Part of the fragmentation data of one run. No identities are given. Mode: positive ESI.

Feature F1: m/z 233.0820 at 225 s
Masse 77.041 Int. 10
Masse 78.041 Int. 4
Masse 91.054 Int. 4
Masse 95.052 Int. 4
Masse 100.993 Int. 3
Masse 105.034 Int. 36
Masse 106.038 Int. 18
Masse 107.036 Int. 3
Masse 108.982 Int. 3
Masse 117.002 Int. 8
Masse 119.004 Int. 5
Masse 145.018 Int. 3
Masse 147.982 Int. 7
Masse 148.988 Int. 4
Masse 149.062 Int. 9
Masse 160.994 Int. 36
Masse 161.997 Int. 16
Masse 162.991 Int. 6
Masse 164.989 Int. 14
Masse 165.995 Int. 11
Masse 167.002 Int. 5
Masse 179.004 Int. 28
Masse 179.980 Int. 3
Masse 180.008 Int. 21
Masse 181.006 Int. 6
Masse 182.997 Int. 8
Masse 184.007 Int. 4
Masse 188.107 Int. 3
Masse 197.016 Int. 23
Masse 198.016 Int. 10
Masse 199.019 Int. 3
Masse 201.007 Int. 6
Masse 215.026 Int. 13
Masse 216.030 Int. 10
Masse 217.022 Int. 3
Masse 233.082 Int. 100

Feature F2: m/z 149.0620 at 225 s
Masse 77.040 Int. 27
Masse 95.051 Int. 7
Masse 105.036 Int. 100
Masse 106.039 Int. 7
Masse 149.062 Int. 16

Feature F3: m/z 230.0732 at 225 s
Masse 77.040 Int. 10
Masse 95.051 Int. 4
Masse 100.992 Int. 9
Masse 105.035 Int. 94
Masse 106.039 Int. 7
Masse 117.003 Int. 7
Masse 145.020 Int. 11
Masse 147.986 Int. 11
Masse 149.062 Int. 38
Masse 150.067 Int. 4
Masse 160.993 Int. 100
Masse 161.997 Int. 5
Masse 163.031 Int. 7
Masse 165.997 Int. 12
Masse 179.004 Int. 79
Masse 180.009 Int. 7
Masse 184.007 Int. 6
Masse 197.015 Int. 57
Masse 198.017 Int. 4
Masse 215.026 Int. 29

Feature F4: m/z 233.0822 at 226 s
Masse 77.041 Int. 29
Masse 81.032 Int. 6
Masse 100.992 Int. 12
Masse 105.036 Int. 62
Masse 106.039 Int. 16
Masse 122.996 Int. 5
Masse 143.076 Int. 4
Masse 145.014 Int. 5
Masse 146.019 Int. 6
Masse 148.988 Int. 7
Masse 149.063 Int. 7
Masse 151.986 Int. 5
Masse 160.994 Int. 53
Masse 161.085 Int. 5
Masse 161.994 Int. 17
Masse 162.996 Int. 5
Masse 163.031 Int. 5
Masse 163.990 Int. 8
Masse 164.986 Int. 13
Masse 165.026 Int. 6
Masse 165.061 Int. 5
Masse 165.998 Int. 14
Masse 168.980 Int. 5
Masse 179.007 Int. 39
Masse 179.191 Int. 4
Masse 180.007 Int. 28
Masse 182.997 Int. 22
Masse 184.008 Int. 10
Masse 197.015 Int. 55
Masse 198.020 Int. 15
Masse 199.012 Int. 4
Masse 201.009 Int. 9
Masse 215.026 Int. 21
Masse 219.019 Int. 7
Masse 223.013 Int. 6
Masse 233.082 Int. 100

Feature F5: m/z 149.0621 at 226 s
Masse 77.040 Int. 30
Masse 95.051 Int. 8
Masse 105.036 Int. 100
Masse 106.039 Int. 8
Masse 149.062 Int. 17

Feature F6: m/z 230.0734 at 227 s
Masse 77.040 Int. 15
Masse 95.051 Int. 4
Masse 100.993 Int. 4
Masse 105.035 Int. 100
Masse 106.039 Int. 7
Masse 117.003 Int. 7
Masse 145.019 Int. 13
Masse 147.986 Int. 13
Masse 149.063 Int. 37
Masse 160.994 Int. 96
Masse 161.997 Int. 5
Masse 163.031 Int. 8
Masse 165.996 Int. 7
Masse 179.004 Int. 81
Masse 180.008 Int. 4
Masse 184.009 Int. 6
Masse 197.016 Int. 59
Masse 198.019 Int. 7
Masse 215.026 Int. 28

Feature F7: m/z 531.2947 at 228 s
Masse 89.060 Int. 1
Masse 105.036 Int. 1
Masse 149.061 Int. 1
Masse 189.047 Int. 1
Masse 233.082 Int. 2
Masse 234.081 Int. 1
Masse 275.131 Int. 1
Masse 277.104 Int. 1
Masse 319.161 Int. 1
Masse 321.132 Int. 1
Masse 321.173 Int. 3
Masse 323.149 Int. 3
Masse 323.185 Int. 2
Masse 325.172 Int. 1
Masse 393.218 Int. 1
Masse 412.329 Int. 1
Masse 437.240 Int. 1
Masse 438.242 Int. 1
Masse 481.265 Int. 1
Masse 493.266 Int. 1
Masse 506.768 Int. 1
Masse 514.265 Int. 1
Masse 528.282 Int. 6
Masse 528.790 Int. 4
Masse 529.290 Int. 3
Masse 529.790 Int. 1
Masse 531.294 Int. 100

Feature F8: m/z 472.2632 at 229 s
Masse 89.061 Int. 1
Masse 131.089 Int. 1
Masse 133.089 Int. 1
Masse 144.081 Int. 1
Masse 157.105 Int. 1
Masse 168.086 Int. 1
Masse 177.116 Int. 1
Masse 189.046 Int. 1
Masse 209.059 Int. 1
Masse 221.141 Int. 1
Masse 233.082 Int. 6
Masse 234.088 Int. 1
Masse 249.045 Int. 1
Masse 261.113 Int. 7
Masse 262.116 Int. 2
Masse 263.128 Int. 3
Masse 265.119 Int. 1
Masse 265.144 Int. 2
Masse 267.127 Int. 2
Masse 277.101 Int. 1
Masse 281.060 Int. 1
Masse 289.108 Int. 1
Masse 301.102 Int. 2
Masse 329.188 Int. 1
Masse 337.166 Int. 1
Masse 345.193 Int. 1
Masse 432.156 Int. 1
Masse 453.268 Int. 1
Masse 469.211 Int. 1
Masse 469.258 Int. 4
Masse 469.754 Int. 4
Masse 470.257 Int. 1
Masse 470.297 Int. 1
Masse 470.752 Int. 2
Masse 472.263 Int. 100

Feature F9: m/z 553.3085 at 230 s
Masse 89.062 Int. 1
Masse 133.087 Int. 1
Masse 151.040 Int. 1
Masse 191.848 Int. 1
Masse 233.084 Int. 1
Masse 289.157 Int. 1
Masse 307.166 Int. 2
Masse 311.095 Int. 1
Masse 341.151 Int. 1
Masse 342.153 Int. 1
Masse 347.149 Int. 1
Masse 349.188 Int. 1
Masse 363.135 Int. 1
Masse 365.098 Int. 1
Masse 393.216 Int. 1
Masse 412.172 Int. 1
Masse 437.240 Int. 1
Masse 471.187 Int. 1
Masse 481.278 Int. 1
Masse 528.278 Int. 1
Masse 537.311 Int. 1
Masse 550.299 Int. 5
Masse 550.798 Int. 3
Masse 551.298 Int. 1
Masse 551.800 Int. 1
Masse 553.308 Int. 100

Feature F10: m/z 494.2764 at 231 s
Masse 89.061 Int. 1
Masse 133.088 Int. 1
Masse 177.115 Int. 1
Masse 233.080 Int. 1
Masse 251.164 Int. 1
Masse 491.267 Int. 2
Masse 491.769 Int. 1
Masse 492.265 Int. 2
Masse 494.276 Int. 100

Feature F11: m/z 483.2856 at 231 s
Masse 73.067 Int. 4
Masse 89.061 Int. 58
Masse 90.064 Int. 6
Masse 105.036 Int. 4
Masse 131.074 Int. 7
Masse 133.088 Int. 100
Masse 134.094 Int. 8
Masse 144.079 Int. 28
Masse 166.092 Int. 16
Masse 177.115 Int. 53
Masse 178.120 Int. 10
Masse 188.108 Int. 4
Masse 199.098 Int. 9
Masse 221.141 Int. 15
Masse 233.086 Int. 7
Masse 261.135 Int. 8
Masse 275.135 Int. 6
Masse 277.109 Int. 10
Masse 305.161 Int. 8
Masse 328.171 Int. 4
Masse 347.172 Int. 4
Masse 349.191 Int. 4
Masse 357.188 Int. 6
Masse 375.205 Int. 7
Masse 391.206 Int. 5
Masse 419.233 Int. 4
Masse 435.225 Int. 5
Masse 479.256 Int. 10
Masse 481.275 Int. 16

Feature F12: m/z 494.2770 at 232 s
Masse 89.062 Int. 2
Masse 91.057 Int. 1
Masse 105.037 Int. 1
Masse 112.078 Int. 1
Masse 126.092 Int. 1
Masse 128.074 Int. 1
Masse 133.090 Int. 1
Masse 155.109 Int. 1
Masse 177.115 Int. 1
Masse 180.105 Int. 2
Masse 184.078 Int. 2
Masse 215.026 Int. 1
Masse 221.139 Int. 1
Masse 233.083 Int. 2
Masse 245.072 Int. 1
Masse 251.173 Int. 1
Masse 261.109 Int. 1
Masse 265.147 Int. 1
Masse 283.172 Int. 1
Masse 284.097 Int. 1
Masse 315.239 Int. 1
Masse 385.212 Int. 1
Masse 396.330 Int. 2
Masse 397.334 Int. 1
Masse 414.345 Int. 2
Masse 474.362 Int. 4
Masse 475.366 Int. 1
Masse 491.266 Int. 3
Masse 491.769 Int. 2
Masse 492.268 Int. 3
Masse 492.315 Int. 1
Masse 494.277 Int. 100

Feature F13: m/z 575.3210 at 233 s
Masse 89.061 Int. 3
Masse 101.063 Int. 4
Masse 126.094 Int. 3
Masse 133.088 Int. 7
Masse 177.114 Int. 4
Masse 233.083 Int. 8
Masse 261.114 Int. 5
Masse 265.144 Int. 4
Masse 335.192 Int. 3
Masse 337.109 Int. 12
Masse 338.111 Int. 3
Masse 349.177 Int. 2
Masse 363.177 Int. 3
Masse 365.139 Int. 40
Masse 365.207 Int. 4
Masse 366.146 Int. 16
Masse 367.212 Int. 4
Masse 446.251 Int. 5
Masse 453.179 Int. 11
Masse 497.292 Int. 2
Masse 572.313 Int. 5
Masse 572.814 Int. 5
Masse 573.132 Int. 3
Masse 573.278 Int. 3
Masse 573.314 Int. 4
Masse 575.321 Int. 100

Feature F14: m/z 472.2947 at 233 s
Masse 83.087 Int. 3
Masse 107.089 Int. 5
Masse 113.062 Int. 3
Masse 126.092 Int. 6
Masse 128.072 Int. 17
Masse 133.089 Int. 5
Masse 135.120 Int. 3
Masse 136.089 Int. 6
Masse 150.094 Int. 3
Masse 166.088 Int. 16
Masse 180.104 Int. 11
Masse 181.088 Int. 3
Masse 182.095 Int. 35
Masse 213.143 Int. 4
Masse 233.083 Int. 24
Masse 249.150 Int. 19
Masse 261.115 Int. 19
Masse 265.143 Int. 10
Masse 271.143 Int. 4
Masse 285.161 Int. 7
Masse 299.240 Int. 4
Masse 301.160 Int. 14
Masse 302.154 Int. 3
Masse 303.174 Int. 5
Masse 327.179 Int. 3
Masse 345.186 Int. 100
Masse 346.138 Int. 5
Masse 346.191 Int. 24
Masse 347.189 Int. 3
Masse 350.238 Int. 3
Masse 393.191 Int. 3
Masse 435.107 Int. 3
Masse 469.274 Int. 7
Masse 470.271 Int. 55

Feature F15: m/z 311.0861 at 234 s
Masse 92.051 Int. 16
Masse 108.046 Int. 37
Masse 127.052 Int. 3
Masse 141.056 Int. 4
Masse 154.064 Int. 10
Masse 155.072 Int. 8
Masse 156.014 Int. 39
Masse 156.079 Int. 100
Masse 157.082 Int. 7
Masse 173.061 Int. 9
Masse 218.026 Int. 10
Masse 230.083 Int. 4
Masse 245.107 Int. 12
Masse 311.085 Int. 19

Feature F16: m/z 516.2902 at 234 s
Masse 89.061 Int. 1
Masse 133.089 Int. 1
Masse 177.114 Int. 1
Masse 191.148 Int. 1
Masse 233.085 Int. 1
Masse 277.103 Int. 1
Masse 305.140 Int. 1
Masse 333.067 Int. 1
Masse 513.281 Int. 3
Masse 513.785 Int. 2
Masse 514.283 Int. 2
Masse 516.291 Int. 100

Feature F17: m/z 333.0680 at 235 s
Masse 105.034 Int. 22
Masse 105.070 Int. 10
Masse 123.042 Int. 10
Masse 138.061 Int. 9
Masse 149.063 Int. 47
Masse 155.040 Int. 26
Masse 160.993 Int. 57
Masse 171.117 Int. 12
Masse 173.052 Int. 12
Masse 177.055 Int. 12
Masse 179.005 Int. 18
Masse 179.124 Int. 11
Masse 181.053 Int. 18
Masse 191.063 Int. 15
Masse 191.111 Int. 17
Masse 197.014 Int. 14
Masse 200.100 Int. 12
Masse 207.116 Int. 15
Masse 208.123 Int. 9
Masse 209.069 Int. 9
Masse 219.065 Int. 12
Masse 243.116 Int. 10
Masse 257.132 Int. 14
Masse 265.141 Int. 14
Masse 267.160 Int. 15
Masse 283.113 Int. 9
Masse 285.134 Int. 11
Masse 331.152 Int. 19
Masse 333.066 Int. 100

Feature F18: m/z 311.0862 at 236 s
Masse 92.051 Int. 21
Masse 108.047 Int. 44
Masse 127.052 Int. 3
Masse 141.056 Int. 4
Masse 154.064 Int. 11
Masse 155.071 Int. 7
Masse 156.014 Int. 35
Masse 156.080 Int. 100
Masse 157.082 Int. 7
Masse 173.060 Int. 10
Masse 218.026 Int. 9
Masse 230.084 Int. 6
Masse 245.108 Int. 9
Masse 311.086 Int. 13

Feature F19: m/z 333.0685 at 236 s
Masse 105.036 Int. 43
Masse 105.072 Int. 23
Masse 108.050 Int. 18
Masse 121.069 Int. 17
Masse 149.061 Int. 100
Masse 150.066 Int. 21
Masse 155.039 Int. 20
Masse 160.996 Int. 30
Masse 179.002 Int. 19
Masse 205.081 Int. 19
Masse 209.127 Int. 19
Masse 215.026 Int. 30
Masse 235.039 Int. 18
Masse 258.118 Int. 19
Masse 331.153 Int. 19
Masse 333.068 Int. 56

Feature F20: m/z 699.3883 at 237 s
Masse 89.061 Int. 6
Masse 111.045 Int. 1
Masse 133.089 Int. 8
Masse 134.093 Int. 1
Masse 137.063 Int. 1
Masse 155.075 Int. 1
Masse 157.091 Int. 1
Masse 168.103 Int. 1
Masse 177.113 Int. 3
Masse 199.098 Int. 1
Masse 261.139 Int. 1
Masse 277.108 Int. 1
Masse 303.177 Int. 1
Masse 305.164 Int. 1
Masse 321.188 Int. 1
Masse 343.169 Int. 2
Masse 349.198 Int. 2
Masse 359.127 Int. 1
Masse 365.148 Int. 1
Masse 365.194 Int. 1
Masse 375.191 Int. 2
Masse 376.195 Int. 2
Masse 377.143 Int. 2
Masse 378.146 Int. 1
Masse 381.195 Int. 1
Masse 383.218 Int. 1
Masse 393.120 Int. 1
Masse 399.128 Int. 1
Masse 419.234 Int. 1
Masse 463.265 Int. 1
Masse 526.302 Int. 1
Masse 696.379 Int. 10
Masse 696.881 Int. 7
Masse 697.279 Int. 1
Masse 697.383 Int. 5
Masse 699.388 Int. 100

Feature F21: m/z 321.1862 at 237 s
Masse 83.088 Int. 18
Masse 108.083 Int. 73
Masse 109.086 Int. 7
Masse 122.099 Int. 4
Masse 126.094 Int. 28
Masse 134.099 Int. 5
Masse 136.078 Int. 71
Masse 137.083 Int. 6
Masse 150.094 Int. 100
Masse 151.098 Int. 8
Masse 168.105 Int. 58
Masse 169.109 Int. 7
Masse 178.090 Int. 38
Masse 179.092 Int. 4
Masse 196.100 Int. 20
Masse 233.169 Int. 9
Masse 261.164 Int. 5
Masse 275.181 Int. 8

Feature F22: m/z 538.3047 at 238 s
Masse 73.031 Int. 3
Masse 80.056 Int. 4
Masse 87.048 Int. 4
Masse 89.062 Int. 22
Masse 90.064 Int. 3
Masse 96.044 Int. 2
Masse 102.069 Int. 8
Masse 113.061 Int. 2
Masse 124.083 Int. 8
Masse 133.089 Int. 21
Masse 134.092 Int. 3
Masse 146.100 Int. 3
Masse 151.042 Int. 2
Masse 155.105 Int. 3
Masse 163.076 Int. 2
Masse 168.111 Int. 2
Masse 171.118 Int. 2
Masse 173.103 Int. 2
Masse 175.100 Int. 2
Masse 177.116 Int. 7
Masse 178.118 Int. 4
Masse 233.080 Int. 4
Masse 283.087 Int. 2
Masse 327.142 Int. 2
Masse 335.164 Int. 2
Masse 365.151 Int. 3
Masse 517.945 Int. 3
Masse 535.289 Int. 4
Masse 536.297 Int. 4
Masse 538.304 Int. 100

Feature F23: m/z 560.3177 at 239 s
Masse 89.061 Int. 1
Masse 144.079 Int. 1
Masse 177.115 Int. 1
Masse 335.184 Int. 1
Masse 337.109 Int. 3
Masse 338.115 Int. 1
Masse 557.313 Int. 1
Masse 557.810 Int. 1
Masse 558.313 Int. 1
Masse 560.318 Int. 100

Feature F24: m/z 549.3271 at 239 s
Masse 87.048 Int. 4
Masse 89.062 Int. 39
Masse 131.072 Int. 6
Masse 133.088 Int. 42
Masse 144.079 Int. 15
Masse 177.114 Int. 28
Masse 211.068 Int. 4
Masse 221.144 Int. 5
Masse 233.081 Int. 18
Masse 249.149 Int. 6
Masse 321.170 Int. 6
Masse 323.191 Int. 8
Masse 325.205 Int. 4
Masse 337.111 Int. 100
Masse 337.164 Int. 3
Masse 338.115 Int. 21
Masse 340.125 Int. 4
Masse 347.184 Int. 5
Masse 419.232 Int. 4
Masse 435.217 Int. 3
Masse 443.149 Int. 6
Masse 479.254 Int. 4
Masse 523.285 Int. 5
Masse 546.315 Int. 3
Masse 547.300 Int. 8
Masse 549.329 Int. 4

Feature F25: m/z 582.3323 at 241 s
Masse 89.062 Int. 1
Masse 133.088 Int. 1
Masse 144.080 Int. 1
Masse 177.116 Int. 1
Masse 365.145 Int. 1
Masse 579.324 Int. 1
Masse 579.826 Int. 1
Masse 580.321 Int. 1
Masse 582.332 Int. 100

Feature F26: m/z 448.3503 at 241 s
Masse 128.073 Int. 8
Masse 233.083 Int. 11
Masse 237.114 Int. 100
Masse 238.117 Int. 13
Masse 428.320 Int. 5
Masse 430.339 Int. 76
Masse 431.341 Int. 21
Masse 432.344 Int. 4

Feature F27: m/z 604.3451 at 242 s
Masse 89.063 Int. 1
Masse 133.088 Int. 1
Masse 144.080 Int. 1
Masse 177.116 Int. 1
Masse 601.336 Int. 2
Masse 601.834 Int. 1
Masse 602.342 Int. 1
Masse 604.346 Int. 100

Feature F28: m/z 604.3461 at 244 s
Masse 80.056 Int. 3
Masse 87.049 Int. 2
Masse 89.062 Int. 26
Masse 102.070 Int. 10
Masse 115.075 Int. 2
Masse 124.083 Int. 8
Masse 133.089 Int. 37
Masse 134.089 Int. 3
Masse 146.095 Int. 3
Masse 155.102 Int. 4
Masse 168.104 Int. 2
Masse 177.114 Int. 7
Masse 180.108 Int. 2
Masse 221.138 Int. 3
Masse 289.104 Int. 2
Masse 293.175 Int. 3
Masse 297.129 Int. 2
Masse 329.100 Int. 2
Masse 337.109 Int. 4
Masse 365.143 Int. 4
Masse 366.145 Int. 2
Masse 391.207 Int. 2
Masse 405.208 Int. 2
Masse 431.280 Int. 2
Masse 464.232 Int. 2
Masse 482.211 Int. 2
Masse 574.629 Int. 2
Masse 601.337 Int. 4
Masse 602.335 Int. 4
Masse 604.345 Int. 100

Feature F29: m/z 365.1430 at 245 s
Masse 94.068 Int. 7
Masse 95.089 Int. 5
Masse 124.076 Int. 6
Masse 136.078 Int. 21
Masse 138.095 Int. 17
Masse 148.079 Int. 67
Masse 149.063 Int. 6
Masse 149.084 Int. 8
Masse 154.089 Int. 5
Masse 163.077 Int. 8
Masse 166.090 Int. 100
Masse 167.093 Int. 7
Masse 170.098 Int. 5
Masse 174.972 Int. 7
Masse 194.088 Int. 24
Masse 225.113 Int. 6
Masse 231.154 Int. 34
Masse 232.160 Int. 5
Masse 241.136 Int. 6
Masse 249.117 Int. 11
Masse 251.136 Int. 6
Masse 259.149 Int. 8
Masse 273.161 Int. 17
Masse 291.178 Int. 8
Masse 307.158 Int. 5
Masse 349.202 Int. 11
Masse 349.256 Int. 9
Masse 363.181 Int. 23
Masse 363.217 Int. 8
Masse 365.143 Int. 56

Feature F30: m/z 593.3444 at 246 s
Masse 343.172 Int. 50
Masse 344.180 Int. 100
Masse 345.183 Int. 21
Masse 468.258 Int. 20
Masse 469.264 Int. 15
Masse 470.270 Int. 4
Masse 593.344 Int. 28

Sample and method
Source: Homo sapiens
Acquired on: maXis
Sample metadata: clinical group: pregnant; material: rectal swab; treatment: after probiotic supplement; method: C18 RP-UHPLC, positive, Bruker maXis Impact
Study: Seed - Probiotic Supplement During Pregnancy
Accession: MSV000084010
